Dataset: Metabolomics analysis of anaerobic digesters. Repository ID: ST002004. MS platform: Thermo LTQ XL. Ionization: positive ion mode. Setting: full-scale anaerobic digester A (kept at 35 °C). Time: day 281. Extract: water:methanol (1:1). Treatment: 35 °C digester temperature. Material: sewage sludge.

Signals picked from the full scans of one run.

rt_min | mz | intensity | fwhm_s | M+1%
7.02 | 165.109 | 4.2e4 | 8 | -
7.02 | 562.342 | 9.2e3 | 26 | -
7.02 | 326.068 | 8.0e3 | 5 | -
7.03 | 526.430 | 9.8e3 | 28 | -
7.03 | 104.992 | 9.5e3 | 18 | -
7.03 | 324.277 | 8.5e3 | 4 | -
7.05 | 337.126 | 1.8e4 | 27 | -
7.05 | 247.209 | 1.6e4 | 29 | -
7.06 | 334.295 | 1.2e5 | 9 | 19
7.06 | 580.352 | 1.6e4 | 20 | -
7.06 | 182.190 | 8.1e3 | 9 | -
7.08 | 302.268 | 1.8e4 | 13 | -
7.09 | 130.159 | 3.7e5 | 17 | 5
7.11 | 60.044 | 3.9e5 | 4 | -
7.11 | 435.250 | 1.3e4 | 34 | -
7.11 | 56.049 | 9.0e3 | 11 | -
7.11 | 299.189 | 7.8e3 | 5 | -
7.11 | 378.238 | 7.7e3 | 12 | -
7.12 | 79.989 | 3.1e5 | 21 | -
7.12 | 165.109 | 5.2e4 | 7 | -
7.12 | 608.384 | 4.6e4 | 24 | 34
7.12 | 629.313 | 2.3e4 | 13 | -
7.12 | 124.094 | 1.3e4 | 31 | -
7.12 | 316.196 | 1.2e4 | 30 | -
7.12 | 507.327 | 1.1e4 | 14 | -
7.12 | 382.028 | 9.0e3 | 13 | -
7.14 | 165.111 | 6.2e4 | 43 | -
7.15 | 74.096 | 5.7e4 | 26 | -
7.17 | 288.253 | 1.5e5 | 24 | -
7.17 | 230.242 | 1.5e4 | 8 | -
7.17 | 289.284 | 1.1e4 | 11 | -
7.17 | 606.367 | 1.1e4 | 4 | -
7.18 | 202.216 | 1.6e4 | 12 | -
7.18 | 679.487 | 8.9e3 | 12 | -
7.18 | 376.227 | 8.1e3 | 11 | -
7.20 | 287.116 | 6.8e4 | 12 | -
7.21 | 60.044 | 4.0e5 | 8 | -
7.21 | 326.066 | 1.1e4 | 9 | -
7.21 | 345.188 | 1.1e4 | 15 | -
7.21 | 194.670 | 8.2e3 | 12 | -
7.21 | 199.039 | 8.0e3 | 24 | -
7.23 | 319.115 | 6.2e4 | 28 | -
7.23 | 298.185 | 6.0e4 | 24 | -
7.23 | 286.273 | 1.9e4 | 8 | -
7.23 | 346.332 | 1.4e4 | 10 | -
7.23 | 303.141 | 1.2e4 | 19 | -
7.24 | 289.256 | 2.5e4 | 30 | -
7.24 | 101.072 | 2.2e4 | 6 | -
7.26 | 146.980 | 1.0e4 | 14 | -
7.27 | 102.074 | 2.0e4 | 44 | -
7.29 | 60.044 | 3.7e5 | 5 | -
7.29 | 279.170 | 4.8e4 | 16 | -
7.29 | 286.107 | 1.0e4 | 5 | -
7.29 | 114.892 | 8.3e3 | 31 | -
7.30 | 704.502 | 1.8e4 | 14 | -
7.30 | 268.103 | 1.3e4 | 22 | -
7.30 | 81.044 | 1.3e4 | 46 | -
7.30 | 590.425 | 1.2e4 | 24 | -
7.33 | 359.240 | 2.8e4 | 6 | -
7.33 | 359.222 | 2.0e4 | 13 | -
7.33 | 624.379 | 1.3e4 | 28 | -
7.35 | 340.259 | 1.1e5 | 9 | 36
7.35 | 673.340 | 1.9e4 | 10 | -
7.36 | 717.467 | 3.9e5 | 21 | -
7.36 | 60.044 | 3.6e5 | 7 | -
7.36 | 719.461 | 2.4e4 | 15 | 44
7.36 | 698.484 | 1.7e4 | 16 | -
7.38 | 360.236 | 1.3e5 | 22 | -
7.38 | 326.067 | 1.0e4 | 4 | -
7.39 | 652.410 | 3.6e4 | 18 | 45
7.39 | 265.154 | 2.0e4 | 10 | -
7.39 | 739.570 | 1.8e4 | 20 | -
7.39 | 358.269 | 1.7e4 | 23 | -
7.39 | 268.097 | 1.6e4 | 12 | -
7.39 | 306.264 | 1.2e4 | 10 | -
7.39 | 66.149 | 1.2e4 | 105 | -
7.39 | 780.453 | 1.1e4 | 14 | -
7.39 | 503.376 | 1.1e4 | 23 | -
7.41 | 718.470 | 1.5e5 | 23 | 16
7.41 | 361.229 | 4.2e4 | 19 | 54
7.41 | 753.435 | 4.0e4 | 20 | -
7.41 | 698.985 | 2.3e4 | 8 | -
7.41 | 755.431 | 1.8e4 | 12 | -
7.41 | 196.952 | 1.2e4 | 12 | -
7.41 | 668.406 | 8.8e3 | 9 | -
7.42 | 197.164 | 1.2e4 | 22 | -
7.42 | 146.094 | 9.1e3 | 5 | -
7.44 | 274.237 | 1.4e4 | 20 | -
7.44 | 114.091 | 1.1e4 | 17 | -
7.45 | 737.564 | 1.4e5 | 40 | 42
7.45 | 399.358 | 1.9e4 | 10 | -
7.45 | 360.737 | 1.8e4 | 14 | -
7.45 | 328.321 | 1.1e4 | 21 | -
7.46 | 287.116 | 9.0e4 | 43 | -
7.46 | 754.438 | 1.8e4 | 21 | -
7.48 | 359.241 | 1.6e4 | 22 | -
7.48 | 81.044 | 1.3e4 | 21 | -
7.48 | 717.365 | 1.2e4 | 7 | -
7.48 | 260.221 | 1.1e4 | 30 | -
7.48 | 250.179 | 1.0e4 | 8 | -
